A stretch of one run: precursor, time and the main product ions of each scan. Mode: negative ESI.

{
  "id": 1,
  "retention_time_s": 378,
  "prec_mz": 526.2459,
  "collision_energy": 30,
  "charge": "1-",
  "mz_array": [96.958, 240.905, 304.201, 410.273, 526.246],
  "intensity_array": [100, 2, 3, 2, 67]
}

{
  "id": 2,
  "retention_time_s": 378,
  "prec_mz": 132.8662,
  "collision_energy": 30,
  "mz_array": [121.435, 132.866],
  "intensity_array": [2, 100]
}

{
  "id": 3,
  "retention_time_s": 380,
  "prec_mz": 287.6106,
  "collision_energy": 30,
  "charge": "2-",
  "mz_array": [81.072, 92.912, 96.958, 127.648, 134.825, 188.592, 201.131, 205.267, 254.795, 287.611, 478.261],
  "intensity_array": [1, 1, 29, 1, 1, 1, 2, 1, 1, 100, 17]
}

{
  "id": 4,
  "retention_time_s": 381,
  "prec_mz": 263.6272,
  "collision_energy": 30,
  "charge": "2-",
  "mz_array": [74.023, 96.958, 116.070, 200.213, 263.627, 453.230, 454.233],
  "intensity_array": [71, 18, 1, 2, 100, 36, 6]
}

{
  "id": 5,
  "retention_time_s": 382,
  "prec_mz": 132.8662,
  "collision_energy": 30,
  "mz_array": [50.542, 92.563, 132.866],
  "intensity_array": [1, 2, 100]
}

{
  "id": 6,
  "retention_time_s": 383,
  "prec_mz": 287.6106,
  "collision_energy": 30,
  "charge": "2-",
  "mz_array": [71.901, 96.958, 199.733, 287.611, 478.262, 479.264],
  "intensity_array": [1, 37, 2, 100, 19, 2]
}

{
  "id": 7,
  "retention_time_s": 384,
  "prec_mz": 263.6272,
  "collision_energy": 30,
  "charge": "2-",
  "mz_array": [74.023, 75.164, 91.054, 96.959, 116.070, 126.931, 187.652, 200.219, 204.060, 224.079, 235.312, 263.627, 281.246, 304.216, 453.231, 454.234, 480.865],
  "intensity_array": [66, 2, 2, 18, 3, 2, 2, 3, 2, 2, 3, 100, 2, 2, 33, 4, 2]
}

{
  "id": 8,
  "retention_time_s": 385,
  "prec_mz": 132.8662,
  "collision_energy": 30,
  "mz_array": [55.048, 78.860, 91.800, 92.840, 120.252, 132.866],
  "intensity_array": [1, 1, 1, 1, 1, 100]
}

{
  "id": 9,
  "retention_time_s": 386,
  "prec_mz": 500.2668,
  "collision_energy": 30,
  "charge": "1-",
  "mz_array": [125.064, 220.204, 464.299, 500.267],
  "intensity_array": [1, 1, 2, 100]
}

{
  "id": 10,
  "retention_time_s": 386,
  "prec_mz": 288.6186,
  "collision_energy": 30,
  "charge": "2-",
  "mz_array": [72.153, 72.157, 96.958, 288.618, 480.277, 481.278],
  "intensity_array": [1, 1, 17, 100, 8, 1]
}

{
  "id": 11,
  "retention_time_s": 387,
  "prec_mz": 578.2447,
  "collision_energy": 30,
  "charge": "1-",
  "mz_array": [197.037, 498.288, 578.250],
  "intensity_array": [3, 100, 2]
}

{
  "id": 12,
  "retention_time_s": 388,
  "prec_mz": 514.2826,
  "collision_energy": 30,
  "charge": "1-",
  "mz_array": [57.142, 173.042, 197.349, 212.852, 514.282],
  "intensity_array": [3, 1, 3, 1, 100]
}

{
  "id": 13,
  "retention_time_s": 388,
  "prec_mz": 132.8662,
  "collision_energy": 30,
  "mz_array": [66.189, 69.572, 88.012, 109.365, 132.866],
  "intensity_array": [1, 1, 1, 1, 100]
}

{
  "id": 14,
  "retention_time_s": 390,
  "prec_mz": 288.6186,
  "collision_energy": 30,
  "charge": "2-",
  "mz_array": [72.153, 76.747, 96.958, 280.895, 288.618, 339.199, 480.278],
  "intensity_array": [1, 1, 14, 1, 100, 1, 6]
}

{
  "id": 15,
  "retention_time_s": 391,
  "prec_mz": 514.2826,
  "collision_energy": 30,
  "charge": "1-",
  "mz_array": [81.935, 173.044, 304.214, 514.282],
  "intensity_array": [1, 1, 2, 100]
}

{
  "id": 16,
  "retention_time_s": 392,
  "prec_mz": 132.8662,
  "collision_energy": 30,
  "mz_array": [85.878, 118.086, 121.833, 132.866],
  "intensity_array": [1, 1, 1, 100]
}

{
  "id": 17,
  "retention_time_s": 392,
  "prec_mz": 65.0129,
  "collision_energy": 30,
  "mz_array": [55.311, 56.903, 58.597, 65.013],
  "intensity_array": [2, 1, 1, 100]
}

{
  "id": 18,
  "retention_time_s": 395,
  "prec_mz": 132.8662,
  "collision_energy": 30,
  "mz_array": [57.720, 132.866],
  "intensity_array": [1, 100]
}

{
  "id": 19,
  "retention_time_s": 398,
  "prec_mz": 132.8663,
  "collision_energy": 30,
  "mz_array": [67.423, 75.650, 79.102, 132.866],
  "intensity_array": [1, 1, 1, 100]
}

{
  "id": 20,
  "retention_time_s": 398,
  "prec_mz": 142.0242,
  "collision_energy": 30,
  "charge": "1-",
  "mz_array": [50.515, 54.452, 65.548, 71.024, 72.509, 85.281, 95.658, 121.225],
  "intensity_array": [57, 65, 57, 100, 61, 65, 72, 69]
}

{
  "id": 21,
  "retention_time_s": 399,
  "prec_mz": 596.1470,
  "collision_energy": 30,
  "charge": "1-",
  "mz_array": [93.033, 97.003, 99.019, 114.030, 134.036, 140.009, 142.024, 173.044, 185.030, 191.056, 193.050, 228.036, 367.101],
  "intensity_array": [2, 40, 9, 10, 2, 35, 100, 13, 75, 8, 9, 65, 4]
}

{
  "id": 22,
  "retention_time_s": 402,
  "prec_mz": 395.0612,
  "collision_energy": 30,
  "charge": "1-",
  "mz_array": [59.012, 166.016, 173.045, 206.154, 233.065, 306.040],
  "intensity_array": [3, 100, 3, 2, 8, 2]
}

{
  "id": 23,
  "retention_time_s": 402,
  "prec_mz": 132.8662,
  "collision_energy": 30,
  "mz_array": [71.825, 71.830, 132.866],
  "intensity_array": [1, 2, 100]
}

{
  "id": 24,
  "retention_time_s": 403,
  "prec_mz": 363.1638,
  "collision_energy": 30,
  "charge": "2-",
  "mz_array": [59.012, 69.947, 71.012, 79.602, 85.028, 95.013, 99.008, 113.023, 124.001, 129.019, 129.891, 175.023, 179.169, 198.105, 202.928, 275.148, 275.650, 304.212, 348.107, 363.165, 369.436, 483.816, 533.292, 551.305],
  "intensity_array": [5, 2, 6, 2, 17, 6, 6, 36, 2, 3, 3, 4, 3, 17, 4, 100, 14, 3, 3, 10, 3, 2, 3, 48]
}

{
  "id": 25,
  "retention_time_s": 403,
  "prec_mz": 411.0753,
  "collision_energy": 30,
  "mz_array": [69.008, 96.019, 97.003, 130.086, 139.025, 140.008, 142.024, 164.163, 182.031, 183.112, 183.148, 185.031, 185.091, 227.139, 228.036, 247.814, 304.109, 305.861],
  "intensity_array": [4, 12, 14, 17, 28, 20, 40, 4, 40, 24, 31, 33, 9, 100, 30, 3, 4, 4]
}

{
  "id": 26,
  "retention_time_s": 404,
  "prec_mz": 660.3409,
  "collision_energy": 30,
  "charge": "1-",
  "mz_array": [128.883, 143.116, 204.061, 333.974, 641.702, 660.341],
  "intensity_array": [2, 2, 3, 2, 2, 100]
}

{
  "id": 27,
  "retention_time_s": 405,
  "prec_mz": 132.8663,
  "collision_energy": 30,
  "mz_array": [58.468, 132.866],
  "intensity_array": [1, 100]
}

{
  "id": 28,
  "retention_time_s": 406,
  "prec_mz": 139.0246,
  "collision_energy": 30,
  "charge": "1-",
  "mz_array": [58.316, 58.375, 77.867, 79.425, 118.282, 120.687, 121.878],
  "intensity_array": [95, 84, 81, 100, 89, 89, 93]
}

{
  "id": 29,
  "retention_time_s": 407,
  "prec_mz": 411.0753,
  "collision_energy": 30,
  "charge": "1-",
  "mz_array": [96.018, 97.003, 139.025, 140.008, 142.024, 182.030, 185.030, 228.036, 248.828],
  "intensity_array": [18, 29, 78, 61, 100, 78, 92, 71, 17]
}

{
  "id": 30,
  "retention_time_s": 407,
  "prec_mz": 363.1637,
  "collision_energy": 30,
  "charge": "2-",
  "mz_array": [55.822, 59.012, 71.012, 76.096, 81.608, 85.028, 99.008, 113.023, 199.292, 275.148, 275.649, 302.444, 420.982, 551.304, 552.312],
  "intensity_array": [5, 7, 8, 4, 4, 18, 6, 39, 22, 100, 8, 4, 5, 53, 5]
}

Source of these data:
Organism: Homo sapiens
Instrument: Thermo Q Exactive Plus Orbitrap
Sample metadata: material: jejunum lumen supernatant; time: time point 11; method: HILIC, negative mode; factor: Time point 11
Data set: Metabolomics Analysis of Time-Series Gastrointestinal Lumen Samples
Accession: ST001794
